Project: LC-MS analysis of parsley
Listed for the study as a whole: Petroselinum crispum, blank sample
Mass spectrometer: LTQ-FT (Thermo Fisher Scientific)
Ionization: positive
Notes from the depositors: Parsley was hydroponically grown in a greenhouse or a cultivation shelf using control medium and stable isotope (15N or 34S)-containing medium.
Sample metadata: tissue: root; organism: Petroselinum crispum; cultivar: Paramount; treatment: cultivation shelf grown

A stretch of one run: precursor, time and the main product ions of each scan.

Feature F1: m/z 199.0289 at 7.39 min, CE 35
strong (>30%): 82.9658 97.0424 157.8610
medium (5-30%): 67.0193 69.0163 72.0817 78.9620 81.0622 84.0101 86.0868 93.0598 94.8674 100.0675 107.1044 111.0155 114.0342 121.0084 181.0470

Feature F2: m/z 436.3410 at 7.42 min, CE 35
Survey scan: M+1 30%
strong (>30%): 391.1780
medium (5-30%): 148.9082 278.9817
weak (<5%): 394.8333

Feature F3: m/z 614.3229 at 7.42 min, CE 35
strong (>30%): 479.0476 583.8622 595.5924 597.3467 600.4042
medium (5-30%): 287.2147 356.9344 531.1346 556.1850 567.8736 569.7372 577.5507 578.9872 593.7707 608.2160

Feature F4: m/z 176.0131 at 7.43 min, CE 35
strong (>30%): 134.9086 157.9050
medium (5-30%): 120.0913 130.0371 133.8738 148.0853 152.8606 161.0426
weak (<5%): 137.0452 147.0943 159.0076

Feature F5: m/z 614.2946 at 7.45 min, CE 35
strong (>30%): 543.3127 548.7665 559.2034 568.3696 597.0363 604.7486
medium (5-30%): 362.7631 571.0725 572.8389 583.0775 588.0828 593.8542

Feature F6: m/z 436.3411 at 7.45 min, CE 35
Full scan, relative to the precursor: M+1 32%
strong (>30%): 391.9621
medium (5-30%): 390.7490 416.6993 428.0204
weak (<5%): 225.9465 274.9333 279.1825 301.2499 354.8388 374.3507 402.0767 419.0745 426.9276

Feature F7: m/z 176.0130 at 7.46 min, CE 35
strong (>30%): 135.0258 158.0023
medium (5-30%): 130.0273 134.0907 148.1104 152.9631 155.0844
weak (<5%): 117.0462 119.0356 131.0675 133.0846 136.8784 148.9572 158.9389 161.1485

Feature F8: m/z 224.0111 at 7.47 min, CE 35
strong (>30%): 182.9547 207.0764
medium (5-30%): 121.0168 151.9599 152.9754 164.9374 193.0551 195.1060 205.0946 206.1887 207.9607 209.1307
weak (<5%): 139.0640 167.0099 177.1552 178.0857 196.0929 203.0974

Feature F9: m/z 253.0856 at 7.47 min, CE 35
strong (>30%): 151.0177 212.1160 225.0367 235.0282
medium (5-30%): 123.1088 126.9857 129.1720 153.0588 175.0690 193.0404 197.0875 207.0064 209.1381 210.0165 210.9290 217.1924 238.1846 240.9040

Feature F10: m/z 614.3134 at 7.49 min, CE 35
strong (>30%): 452.7277 495.0247 535.5357 538.3049 567.8150 572.6880 590.7518 593.3832 595.8206 597.1615 604.8207
medium (5-30%): 377.7097 516.5372 534.0358 571.0690 573.8475 599.4786 605.7409

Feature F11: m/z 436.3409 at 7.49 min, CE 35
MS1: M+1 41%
strong (>30%): 391.1920 392.1504
medium (5-30%): 390.4246 396.0497 419.1028 428.2076
weak (<5%): 145.1881 279.1362 309.3000 372.7548 375.0323 377.9142 380.9077 388.8768 396.9798 425.3913

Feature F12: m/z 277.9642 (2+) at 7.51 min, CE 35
strong (>30%): 235.1956
medium (5-30%): 231.1155 236.3240 237.0621 259.2461 260.0775
weak (<5%): 161.0243 219.0734 230.2456 250.1718 254.9372 260.8987

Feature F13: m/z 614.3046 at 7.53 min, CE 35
strong (>30%): 545.0031 558.7701 568.3873 574.0134 578.9382 582.3876 588.4122 591.4236 592.6461 606.1276
medium (5-30%): 363.1886 524.3517 527.6506 550.9251 595.6866

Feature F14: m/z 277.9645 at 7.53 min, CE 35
strong (>30%): 235.1831 236.9475
medium (5-30%): 231.1971 236.2170 250.0415 259.2902 260.1178
weak (<5%): 137.0854 177.0851 217.0838 234.0841 248.1165 254.7919 260.8550

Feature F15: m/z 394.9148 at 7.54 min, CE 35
strong (>30%): 152.0665 190.0636 255.1323 282.9052 292.7495 339.0829 348.3359 349.4212 353.1448 353.9023 380.0888 386.1081 386.7272
medium (5-30%): 278.1018 320.3005 334.2482 338.0933 376.9643

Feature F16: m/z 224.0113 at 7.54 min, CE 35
strong (>30%): 182.9539 207.0981
medium (5-30%): 152.9812 165.0549 166.0925 188.0947 195.1018 196.1033 205.1679 206.0054 208.0722 209.1327
weak (<5%): 106.0444 148.8305 162.9575 178.0951 180.0216 214.9383

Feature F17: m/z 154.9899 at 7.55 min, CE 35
strong (>30%): 113.8768

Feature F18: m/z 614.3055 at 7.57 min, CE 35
strong (>30%): 596.1661
medium (5-30%): 546.9576 567.4140 578.0090 590.8210 593.7398 594.7546 601.1411 605.4138
weak (<5%): 527.7525 543.2943 544.9624

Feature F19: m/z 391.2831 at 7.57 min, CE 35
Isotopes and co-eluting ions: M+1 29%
strong (>30%): 149.0508 150.0181 166.9028 167.9001
medium (5-30%): 260.2131 261.2823 279.3432 280.1493 351.0322 356.2019 364.2754 366.8774 368.7132 374.4301 376.9421 380.8708 383.4379
weak (<5%): 345.9895

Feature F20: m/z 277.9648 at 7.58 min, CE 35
strong (>30%): 235.2071 237.0410
medium (5-30%): 231.2513 231.9901 254.7968 260.0830
weak (<5%): 177.1669 195.2364 220.1432 248.9199 249.8844 259.0064 261.1732 270.1447

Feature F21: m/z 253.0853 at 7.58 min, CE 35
strong (>30%): 151.0031 235.2003
medium (5-30%): 98.9616 127.0226 154.9037 175.0271 176.9619 178.9842 193.0246 197.1022 207.1794 209.1093 212.1091 216.9654 221.1121 232.8699 238.2553 250.2665

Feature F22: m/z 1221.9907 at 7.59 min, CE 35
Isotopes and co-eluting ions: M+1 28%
strong (>30%): 978.2501 990.1625 1090.0625
medium (5-30%): 654.0677 765.9062 778.1009 878.1429 879.0819 890.2278 958.3362 1090.9824
weak (<5%): 541.6057 554.2276 555.2645 658.1511 787.4228 991.0886 1070.3185

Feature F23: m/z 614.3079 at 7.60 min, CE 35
strong (>30%): 528.8996 540.3859 541.0140 568.0699 572.9156 577.7271 578.7271 583.1933 584.9268 595.9163 597.0172
medium (5-30%): 501.1675 533.7803 552.7075 570.6889 593.0381

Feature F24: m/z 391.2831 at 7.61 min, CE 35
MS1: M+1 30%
strong (>30%): 149.0478 150.0546 280.1718
medium (5-30%): 168.0820 260.8477 279.1131 327.7116 345.8683 354.2483 373.9605 379.1585 380.6663
weak (<5%): 231.9312 303.2560 318.0253 361.9470 375.1668 377.9041

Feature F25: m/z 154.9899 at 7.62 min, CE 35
strong (>30%): 113.8638
weak (<5%): 137.0765

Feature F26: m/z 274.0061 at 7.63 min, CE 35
strong (>30%): 232.8300 256.1496
medium (5-30%): 175.1582 187.0731 189.2188 203.1011 213.9933 215.1678 228.0288 231.1653 238.9627 246.2954 251.1291
weak (<5%): 142.1437 148.8885 154.1389 229.1687 230.1988

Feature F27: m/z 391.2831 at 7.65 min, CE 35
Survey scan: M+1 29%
strong (>30%): 148.9817 150.0857
medium (5-30%): 168.0008 279.8467 302.8252 347.3413 351.0496 373.3412 374.3640
weak (<5%): 268.0137 278.9340 305.8433 332.3400 345.8082 356.1836 362.1484 364.9168 377.2060

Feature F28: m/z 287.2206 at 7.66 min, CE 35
strong (>30%): 203.1143 224.9824 245.9721 269.2005
medium (5-30%): 124.9193 175.1257 182.8449 188.9492 200.9642 202.2518 215.0641 223.0740 227.2440 232.1443 241.1592 245.0979 251.1508 277.8700

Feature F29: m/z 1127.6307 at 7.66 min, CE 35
strong (>30%): 1047.7175 1092.7688 1105.6934

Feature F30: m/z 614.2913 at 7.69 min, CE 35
strong (>30%): 463.7560 486.1038 567.9985 598.5593 602.0856 605.5203
medium (5-30%): 475.8676 533.7075 570.8879 578.0493 585.5602

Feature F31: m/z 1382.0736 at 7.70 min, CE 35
strong (>30%): 1364.3029

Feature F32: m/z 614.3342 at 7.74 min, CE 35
strong (>30%): 420.1289 554.2288 568.1494 572.7910 579.3404 594.3322 604.3334 605.2221
medium (5-30%): 577.9785 585.1408 595.9165

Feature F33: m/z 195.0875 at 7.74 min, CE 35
strong (>30%): 138.0226
medium (5-30%): 177.0725
weak (<5%): 88.9689 110.0592 133.0007 135.0020 149.1284 151.1509 153.0902 153.9179 163.0088 167.0453 183.0654

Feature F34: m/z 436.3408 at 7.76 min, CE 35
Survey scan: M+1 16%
strong (>30%): 391.0325
weak (<5%): 149.0191 279.0334 417.8350 427.7321

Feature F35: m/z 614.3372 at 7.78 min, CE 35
strong (>30%): 233.0868 455.3701 495.1092 532.8497 534.7523 558.7206 568.0667 569.0779 574.2072 595.6948 596.9121
medium (5-30%): 481.6855 516.3983 518.3994 543.0189 555.6611 593.3716

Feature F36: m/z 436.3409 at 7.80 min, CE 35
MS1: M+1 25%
strong (>30%): 391.1959
weak (<5%): 260.8281 395.1633

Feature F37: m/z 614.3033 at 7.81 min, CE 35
strong (>30%): 568.2604 596.2570 608.7302
medium (5-30%): 456.7902 485.2419 517.7370 569.0031 572.7490 577.7211 586.1481 597.1949

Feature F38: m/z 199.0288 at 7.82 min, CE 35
strong (>30%): 82.9915 97.0280 157.9014
medium (5-30%): 68.9977 72.0434 81.0804 85.9995 93.0135 94.9984 99.9881 106.9081 111.0244 114.1009 121.1225 125.0356 128.0594 163.1363 181.0645

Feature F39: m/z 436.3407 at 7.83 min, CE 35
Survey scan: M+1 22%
strong (>30%): 391.1572
medium (5-30%): 390.3229
weak (<5%): 149.0497 279.0712 395.0248 415.1787 418.0778 418.8531

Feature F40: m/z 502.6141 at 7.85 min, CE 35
strong (>30%): 426.1068 457.2686 461.2575 477.0698 481.1583 484.0973 487.4724 493.0979
medium (5-30%): 350.8354 403.9196 443.1412 445.0499 456.1660 465.7631 484.9254

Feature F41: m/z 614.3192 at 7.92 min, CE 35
strong (>30%): 427.4035 566.5559 567.4672 569.0486 571.8740 572.9604 581.4849 590.4544 596.0787 597.0406
medium (5-30%): 569.8165 577.9199

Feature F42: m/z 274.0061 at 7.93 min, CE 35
strong (>30%): 233.1314 255.1996 256.0597
medium (5-30%): 128.8625 130.0768 170.8864 186.9508 202.0898 204.0823 206.0274 211.0049 214.1959 227.8445 231.1802 245.8761 250.9853 258.1071 258.9143

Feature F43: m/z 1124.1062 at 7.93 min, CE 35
strong (>30%): 893.4838 992.2190
medium (5-30%): 791.0642 892.0188 991.1001 1009.5486

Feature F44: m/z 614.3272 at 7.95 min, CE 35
strong (>30%): 282.9939 527.0890 534.8599 552.7443 572.7538 590.7991 596.0516 606.3790
medium (5-30%): 451.9044 476.7261 554.9293 567.9498 568.8126 596.7919 603.0761

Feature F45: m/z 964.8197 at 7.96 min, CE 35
strong (>30%): 876.2132 954.5689
medium (5-30%): 848.6110

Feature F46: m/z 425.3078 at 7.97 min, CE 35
strong (>30%): 327.3117 365.0284 383.8607 406.8716
medium (5-30%): 149.8587 233.2329 266.9927 319.0677 332.0382 352.8621 380.6750 390.2212 407.6572 410.2469 412.5006
weak (<5%): 384.6947 397.1732

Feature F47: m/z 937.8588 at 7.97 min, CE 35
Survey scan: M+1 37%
strong (>30%): 855.1469 865.9615 898.6644 916.5344 929.6494
medium (5-30%): 434.9407 897.2839 901.9344

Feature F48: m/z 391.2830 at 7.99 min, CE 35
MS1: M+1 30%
strong (>30%): 148.9945 150.0502 279.0530
medium (5-30%): 260.1050 261.2000 280.0039 345.8927 350.7059 368.9030 373.8907 381.6655
weak (<5%): 168.0827 198.0261 252.1795 316.1404 320.2809 328.9818 348.9424

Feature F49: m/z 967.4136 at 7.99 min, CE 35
strong (>30%): 877.8298 920.7709 948.4549
medium (5-30%): 850.5794 931.5342 950.7564

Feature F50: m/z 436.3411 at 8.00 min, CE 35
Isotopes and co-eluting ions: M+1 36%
strong (>30%): 391.0926 392.0609
medium (5-30%): 395.8407 418.8275
weak (<5%): 149.1245 358.1846 401.0995 409.1124 413.9308 416.7576 419.6552

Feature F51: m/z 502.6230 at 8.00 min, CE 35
strong (>30%): 428.0521 455.8428 460.8550 470.8931 477.0965 479.8780 483.8969
medium (5-30%): 342.1180 375.0295 439.1020 484.9410 499.4764

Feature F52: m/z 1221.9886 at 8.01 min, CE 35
strong (>30%): 990.1631 1090.2335
medium (5-30%): 778.2525 878.1179 879.1543 890.0842 978.1373 1091.1714
weak (<5%): 552.2106 646.3149 657.9429 666.1748 766.3131 866.3665 979.1411 1070.1361 1108.0869 1202.0045

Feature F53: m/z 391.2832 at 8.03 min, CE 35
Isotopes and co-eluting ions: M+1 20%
strong (>30%): 148.9932 150.0094 167.1045 280.0642
medium (5-30%): 168.1656 279.0096 350.8996 363.7268 373.3162 374.0272
weak (<5%): 182.9081 259.9836 262.0254 268.2798 313.1729 348.9892

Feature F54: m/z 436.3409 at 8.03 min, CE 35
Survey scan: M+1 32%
strong (>30%): 392.1587
medium (5-30%): 391.2867 419.0221 428.4187
weak (<5%): 149.0943 310.2948 315.9923 374.8777 393.0384 405.8144 419.8273

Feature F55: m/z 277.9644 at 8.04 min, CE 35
strong (>30%): 235.1509 237.0026
medium (5-30%): 231.1092 236.1472 259.1050 260.0698
weak (<5%): 121.0603 177.0709 193.1500 213.1269 231.8454 250.0078

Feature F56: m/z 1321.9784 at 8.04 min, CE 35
strong (>30%): 978.2338 990.2500 1077.9329 1090.0991 1190.1089
medium (5-30%): 766.1023 778.1197 858.0557 878.2117 966.4119 978.9868 1078.5801 1191.1305 1310.5171
weak (<5%): 754.1630 866.2010 867.1644 1070.1979

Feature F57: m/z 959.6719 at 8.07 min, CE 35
strong (>30%): 941.5977
medium (5-30%): 913.7266

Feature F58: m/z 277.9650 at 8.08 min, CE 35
strong (>30%): 235.1797
medium (5-30%): 230.9587 236.9730 249.1460 254.8465 259.2170 260.1587
weak (<5%): 177.0508 217.0820 232.1461

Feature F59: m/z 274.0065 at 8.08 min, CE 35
strong (>30%): 232.8604 255.1951 256.0515
medium (5-30%): 129.9408 177.1760 183.9727 189.1085 191.1183 201.1076 202.2037 226.9995 228.1663 229.8470 232.0271 241.0815 245.1271 250.0108 251.0566

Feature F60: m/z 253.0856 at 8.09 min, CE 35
strong (>30%): 212.0667 225.2377 235.0156
medium (5-30%): 127.0641 151.0390 164.9346 174.9733 176.9556 197.0548 207.0016 217.2436 222.8628
weak (<5%): 78.9861 147.0284 181.1004 188.9889 232.8533 238.1696

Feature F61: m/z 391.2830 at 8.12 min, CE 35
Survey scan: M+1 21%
strong (>30%): 149.0707 150.0196
medium (5-30%): 166.8579 168.1436 261.1274 279.0339 280.0272 318.1899 348.7746 350.8210 363.8322 368.8181 372.7639 374.0603
weak (<5%): 260.2784 303.0714 346.1210 371.4068

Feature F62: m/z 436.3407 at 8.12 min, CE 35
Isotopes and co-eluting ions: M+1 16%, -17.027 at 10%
strong (>30%): 391.1997 392.1081
medium (5-30%): 363.8893 396.1115 404.9012 413.8592 418.7766 428.2352
weak (<5%): 149.1781 150.0692 155.0737 372.7904 397.1909

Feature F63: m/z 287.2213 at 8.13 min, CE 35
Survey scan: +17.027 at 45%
strong (>30%): 203.1220 224.9625 245.0802 245.9983 269.1962
medium (5-30%): 160.9013 162.8687 164.0757 169.1295 187.1406 195.2344 199.0434 201.1370 202.1128 204.9055 222.9901 241.1950 259.0105

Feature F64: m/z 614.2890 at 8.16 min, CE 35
strong (>30%): 393.3605 524.0418 591.1901 595.9571
medium (5-30%): 189.2249 485.0756 555.0798 573.7495 578.0109 586.5502 600.1900 610.9111

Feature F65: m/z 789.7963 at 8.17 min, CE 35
strong (>30%): 745.5036 762.5200 776.8889
medium (5-30%): 658.1066 750.5831 771.9006

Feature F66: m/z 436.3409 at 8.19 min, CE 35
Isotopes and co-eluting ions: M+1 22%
strong (>30%): 391.0766
medium (5-30%): 390.3518
weak (<5%): 148.8656

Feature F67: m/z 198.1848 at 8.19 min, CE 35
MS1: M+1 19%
strong (>30%): 68.9795 81.0542 82.9629 92.9315 95.0252 97.0926 99.9844 106.9428 114.0463 120.9569 128.1073 157.0271 180.0569
medium (5-30%): 67.0440 72.0694 78.9159 85.9709 111.0791

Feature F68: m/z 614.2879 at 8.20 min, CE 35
strong (>30%): 227.2872 483.7845 541.4608 569.9746 573.0091 574.4481 579.2313 583.9678 593.6026 596.2128 604.9218
medium (5-30%): 281.3459 549.7994 555.1485 568.7459 578.0210 580.5002 590.1261

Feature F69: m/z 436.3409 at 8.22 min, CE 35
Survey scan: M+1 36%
strong (>30%): 391.0688
weak (<5%): 149.0390 278.8205 395.0619

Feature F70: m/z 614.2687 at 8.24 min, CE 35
strong (>30%): 550.3536 568.1624 586.5438 588.0712 597.8613 605.8647
medium (5-30%): 539.7836 590.8051

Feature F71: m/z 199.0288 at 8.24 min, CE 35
strong (>30%): 82.9952 97.0741 111.0531 157.9536
medium (5-30%): 69.0407 72.0127 78.9921 80.9983 84.0405 93.0305 95.0955 100.0064 107.0014 114.0307 121.0349 125.0153 128.1516 181.1223

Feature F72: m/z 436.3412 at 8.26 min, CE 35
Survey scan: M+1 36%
strong (>30%): 391.0587
medium (5-30%): 149.0488
weak (<5%): 278.9431 417.8725

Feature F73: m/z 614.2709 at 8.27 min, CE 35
strong (>30%): 314.7881 575.3897 583.7150 585.8210 596.5408
medium (5-30%): 533.5714 541.1486 567.6641 568.2900 572.6548 579.5140 590.2526 595.7867

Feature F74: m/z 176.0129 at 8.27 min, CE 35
strong (>30%): 134.9611 157.9030
medium (5-30%): 129.9441 137.0075 148.1151 152.9606 161.0008
weak (<5%): 120.1025 132.1184 133.0666
